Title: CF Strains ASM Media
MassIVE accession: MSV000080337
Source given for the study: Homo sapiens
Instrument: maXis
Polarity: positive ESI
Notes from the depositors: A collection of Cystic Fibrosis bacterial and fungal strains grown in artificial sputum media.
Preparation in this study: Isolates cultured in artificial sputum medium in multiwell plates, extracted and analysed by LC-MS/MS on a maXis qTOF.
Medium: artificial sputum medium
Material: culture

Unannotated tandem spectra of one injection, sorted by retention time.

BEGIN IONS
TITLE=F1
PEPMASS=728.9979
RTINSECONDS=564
108.0841 13
117.0935 12
118.1277 13
166.0901 13
175.1317 19
184.0722 100
186.1252 23
234.1790 14
244.1729 13
329.9630 13
353.3044 13
539.3316 12
546.3575 12
589.2697 13
589.5161 48
590.5364 17
591.5334 52
633.5638 12
667.4815 12
685.4359 76
686.4424 35
727.4935 13
END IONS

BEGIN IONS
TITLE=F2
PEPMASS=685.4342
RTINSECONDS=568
103.0783 6
164.0039 7
184.0755 9
186.1228 7
201.1201 7
225.0737 6
239.2408 7
256.8197 5
291.2085 5
337.2613 6
340.2944 5
405.2236 7
413.2904 6
425.3184 6
495.2700 7
505.3452 6
549.4998 5
591.5407 6
609.3945 6
682.2856 6
683.4396 5
685.4360 100
END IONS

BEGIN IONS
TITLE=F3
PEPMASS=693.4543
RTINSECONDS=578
107.0863 15
111.0786 14
191.9083 15
204.0883 17
211.0946 16
223.2375 14
283.2614 14
343.7539 16
505.3557 25
506.3509 18
538.5942 15
549.4918 24
550.4923 30
551.5012 40
551.5656 14
591.4974 16
666.3975 14
689.6372 16
690.4540 16
691.4617 27
691.5158 35
693.4561 100
END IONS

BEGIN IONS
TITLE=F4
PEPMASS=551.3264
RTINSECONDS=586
89.0594 13
187.0976 12
230.0756 12
230.1208 13
250.2534 11
252.2623 18
264.2694 48
265.2745 13
267.1115 11
278.2803 11
282.2738 14
339.1879 14
410.1967 13
419.2198 12
431.3495 11
434.0290 12
475.3329 11
494.8277 12
516.3571 12
525.4034 11
547.0648 16
551.3263 100
END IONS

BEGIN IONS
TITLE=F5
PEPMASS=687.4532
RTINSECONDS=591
87.0459 38
101.0965 21
115.0746 15
117.0921 13
160.1116 14
175.1286 28
191.1265 14
200.1273 13
203.1284 20
227.1626 13
233.1737 19
234.1818 14
261.1623 21
319.2163 39
353.3124 14
394.2379 16
525.2881 13
549.4872 36
550.5014 13
551.5033 32
684.6901 15
685.4357 100
END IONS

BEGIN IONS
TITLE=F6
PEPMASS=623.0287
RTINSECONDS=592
103.9944 10
175.1354 10
225.2135 10
250.2520 13
252.2672 10
253.2731 10
264.2691 100
265.2740 22
282.2784 16
348.3755 12
359.4066 11
413.9758 11
415.9719 12
455.9826 10
457.9716 12
477.9871 13
540.0057 45
558.0115 10
559.1296 10
604.5960 14
621.4218 10
623.0292 45
END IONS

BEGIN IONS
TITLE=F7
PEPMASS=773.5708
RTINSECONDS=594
86.1035 15
97.1029 13
117.0926 100
157.1055 16
175.1351 30
184.0735 44
186.1217 28
196.0139 13
203.1294 14
215.1478 29
233.1759 24
234.1776 19
244.1647 36
273.1805 14
291.2164 14
313.1967 14
349.2845 15
448.3333 15
503.3053 15
563.3694 13
630.5558 19
756.5994 15
END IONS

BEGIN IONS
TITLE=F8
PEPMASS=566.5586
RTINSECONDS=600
103.1083 13
141.1429 13
166.0976 17
179.1460 14
237.0744 14
264.2668 100
265.2713 19
281.2930 20
282.2794 70
283.2802 16
299.3035 54
300.3015 19
309.3214 22
310.3118 56
311.3105 20
312.3249 15
327.3340 47
328.7541 14
335.0045 12
395.3279 12
425.3214 13
425.3875 19
END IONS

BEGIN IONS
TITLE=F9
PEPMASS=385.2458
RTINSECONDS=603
94.0461 12
102.0140 49
103.0165 12
118.9743 32
119.9694 11
120.9686 14
160.9956 100
161.9937 11
162.9867 12
163.9863 11
200.0983 12
273.1205 92
275.1317 13
276.1273 13
310.3082 12
324.3228 33
325.1680 13
325.3384 13
341.1960 27
383.2755 17
383.3150 12
385.2487 25
END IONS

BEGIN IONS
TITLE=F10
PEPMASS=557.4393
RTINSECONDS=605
110.0961 14
117.0913 17
118.0544 16
133.0834 12
133.1005 12
135.1160 16
149.0684 14
200.9200 16
258.1019 14
281.1675 16
284.2993 18
284.8191 12
302.0092 14
363.1668 15
371.2499 12
417.3659 15
457.2921 13
515.3204 13
555.3299 15
555.3768 15
555.5613 14
557.4379 100
END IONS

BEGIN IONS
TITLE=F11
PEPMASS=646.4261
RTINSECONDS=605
87.0505 9
101.0602 9
101.0940 10
142.9390 12
151.1458 11
175.1295 9
177.1222 9
206.1408 9
262.2606 9
264.2689 100
265.2709 18
282.2786 24
282.3487 9
429.2919 10
614.6187 10
630.6278 14
631.4401 8
631.6549 10
632.6307 23
644.4891 16
644.5867 13
646.4195 13
END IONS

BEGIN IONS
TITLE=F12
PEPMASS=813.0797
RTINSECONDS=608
115.0739 15
117.0903 38
118.0926 15
175.1344 29
184.0733 100
184.1456 14
186.1221 17
206.1379 13
215.1413 26
233.1758 20
244.1659 29
273.1865 20
344.8860 15
505.3360 13
616.5909 16
634.6147 27
635.6115 14
643.5187 20
675.6243 20
796.6683 21
809.5972 20
810.6063 36
END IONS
